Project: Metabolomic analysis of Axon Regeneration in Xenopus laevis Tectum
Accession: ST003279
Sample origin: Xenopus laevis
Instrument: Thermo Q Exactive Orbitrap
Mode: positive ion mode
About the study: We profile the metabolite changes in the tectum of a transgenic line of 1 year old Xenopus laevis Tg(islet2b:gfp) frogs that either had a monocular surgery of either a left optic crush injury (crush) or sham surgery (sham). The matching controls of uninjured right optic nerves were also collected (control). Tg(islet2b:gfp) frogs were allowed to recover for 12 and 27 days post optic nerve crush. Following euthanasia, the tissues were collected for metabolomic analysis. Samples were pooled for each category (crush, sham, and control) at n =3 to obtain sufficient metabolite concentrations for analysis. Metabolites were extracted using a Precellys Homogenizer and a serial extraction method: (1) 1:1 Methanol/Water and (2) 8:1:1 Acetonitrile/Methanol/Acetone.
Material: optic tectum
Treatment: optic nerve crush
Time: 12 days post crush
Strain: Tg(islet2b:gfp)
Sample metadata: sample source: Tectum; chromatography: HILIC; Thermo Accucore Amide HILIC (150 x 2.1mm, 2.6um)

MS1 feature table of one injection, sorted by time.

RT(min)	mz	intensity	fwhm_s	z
0.92	284.206	4.4e5	4	-
0.92	867.525	4.4e5	5	-
0.92	631.453	4.3e5	4	-
0.92	742.449	4.3e5	4	-
0.92	299.306	4.2e5	5	-
0.92	444.308	4.1e5	6	-
0.92	496.420	4.1e5	4	-
0.92	763.379	4.0e5	8	-
0.92	634.451	4.0e5	4	-
0.92	563.355	4.0e5	4	-
0.92	613.340	4.0e5	6	-
0.92	196.206	3.9e5	4	-
0.92	182.190	3.9e5	4	-
0.92	540.446	3.9e5	4	-
0.92	761.392	3.9e5	10	-
0.92	452.321	3.8e5	6	-
0.92	584.472	3.7e5	4	-
0.92	391.193	3.7e5	5	-
0.92	415.211	3.7e5	7	-
0.92	439.221	3.7e5	7	-
0.92	652.410	3.6e5	4	-
0.92	387.086	3.6e5	6	-
0.92	640.535	3.6e5	4	-
0.92	195.149	3.5e5	5	-
0.92	680.479	3.5e5	8	-
0.92	452.394	3.5e5	4	-
0.92	619.438	3.5e5	4	-
0.92	529.271	3.4e5	6	-
0.92	342.212	3.4e5	4	-
0.92	272.294	3.3e5	10	-
0.92	281.110	3.3e5	10	-
0.92	688.520	3.3e5	4	-
0.92	400.305	3.3e5	4	-
0.92	527.311	3.3e5	4	-
0.92	130.159	3.2e5	7	-
0.92	605.422	3.2e5	4	-
0.92	603.321	3.2e5	4	-
0.92	630.477	3.1e5	4	-
0.92	679.438	3.1e5	6	-
0.92	684.560	3.0e5	4	-
0.92	405.053	2.9e5	9	-
0.92	389.250	2.9e5	7	-
0.92	524.315	2.8e5	4	-
0.92	71.082	2.8e5	7	-
0.92	533.365	2.8e5	4	-
0.92	268.211	2.8e5	5	-
0.92	328.196	2.7e5	5	-
0.92	408.368	2.7e5	4	-
0.92	728.586	2.7e5	4	-
0.92	698.534	2.7e5	4	-
0.92	333.151	2.7e5	7	-
0.92	327.073	2.7e5	4	-
0.92	466.409	2.6e5	5	-
0.92	616.462	2.6e5	4	-
0.92	568.456	2.6e5	5	-
0.92	422.383	2.6e5	5	-
0.92	434.266	2.6e5	5	-
0.92	596.508	2.5e5	4	-
0.92	507.328	2.5e5	4	-
0.92	786.475	2.5e5	4	-
1.04	233.078	5.5e5	5	-
1.04	590.424	3.0e5	13	1
1.04	568.476	9.7e4	6	-
1.04	541.448	8.2e4	4	-
1.08	87.100	9.2e5	4	-
1.08	95.061	9.0e5	4	-
1.08	81.045	6.5e5	4	-
1.08	453.166	3.7e5	5	-
1.08	144.982	3.0e5	5	-
1.08	102.128	3.0e5	5	-
1.08	659.582	2.8e5	13	1
1.08	121.016	2.5e5	7	-
1.08	81.988	2.5e5	6	-
1.08	87.092	2.1e5	7	-
1.08	700.419	1.2e5	12	-
1.08	411.161	1.2e5	7	-
1.08	612.502	1.1e5	7	-
1.08	298.128	1.1e5	4	-
1.08	663.463	8.9e4	10	-
1.08	524.414	8.2e4	5	-
1.09	542.425	1.1e6	8	1
1.09	600.466	1.1e6	9	1
1.09	482.404	1.1e6	6	-
1.09	528.409	1.0e6	6	1
1.09	664.461	1.0e6	12	1
1.09	614.482	1.0e6	10	1
1.09	484.383	1.0e6	10	1
1.09	468.388	9.5e5	12	1
1.09	483.164	9.4e5	9	-
1.09	644.492	9.3e5	6	1
1.09	708.487	8.9e5	12	1
1.09	460.268	8.9e5	12	-
1.09	572.435	8.5e5	9	1
1.09	438.378	8.4e5	13	-
1.09	586.451	8.0e5	12	1
1.09	454.372	7.7e5	12	1
1.09	416.248	7.5e5	9	1
1.09	460.274	7.3e5	7	-
1.09	504.300	6.7e5	9	1
1.09	424.362	6.6e5	13	-
